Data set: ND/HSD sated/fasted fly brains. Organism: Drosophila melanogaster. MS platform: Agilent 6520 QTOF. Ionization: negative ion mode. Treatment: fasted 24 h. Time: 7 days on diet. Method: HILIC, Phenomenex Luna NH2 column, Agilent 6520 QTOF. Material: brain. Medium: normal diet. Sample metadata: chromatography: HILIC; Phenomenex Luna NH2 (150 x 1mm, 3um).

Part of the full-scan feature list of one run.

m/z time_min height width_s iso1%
394.224 2.23 9.2e2 17 -
858.590 2.23 9.0e2 16 -
269.034 2.23 8.8e2 5 -
224.029 2.23 8.6e2 22 -
348.226 2.24 2.4e3 7 -
374.288 2.24 1.3e3 49 -
324.230 2.24 1.2e3 12 -
309.298 2.24 1.0e3 14 -
284.278 2.24 9.7e2 8 -
395.221 2.24 9.5e2 13 -
313.253 2.24 8.2e2 5 -
380.222 2.24 7.6e2 11 -
782.565 2.24 7.6e2 13 -
211.044 2.24 6.6e2 27 -
123.011 2.26 1.8e3 26 -
210.915 2.26 1.4e3 42 -
299.263 2.26 7.2e2 15 -
538.512 2.26 7.1e2 5 -
346.216 2.28 1.2e3 36 -
592.581 2.28 1.1e3 11 -
355.169 2.28 8.9e2 20 -
299.029 2.28 8.0e2 44 -
459.321 2.28 6.8e2 7 -
409.216 2.31 7.8e2 18 -
120.035 2.33 8.1e2 10 -
270.878 2.34 9.1e2 15 -
337.212 2.38 9.0e2 36 -
346.213 2.39 1.1e3 12 -
389.251 2.39 9.2e2 9 -
364.223 2.41 1.4e3 11 -
334.234 2.41 1.1e3 29 -
378.213 2.41 7.9e2 11 -
348.229 2.43 2.5e3 31 28
391.208 2.43 1.3e3 14 -
326.232 2.43 8.4e2 13 -
423.153 2.43 7.3e2 10 -
421.155 2.44 1.9e3 40 -
385.178 2.44 1.5e3 12 -
395.212 2.44 1.0e3 11 -
380.222 2.44 7.3e2 13 -
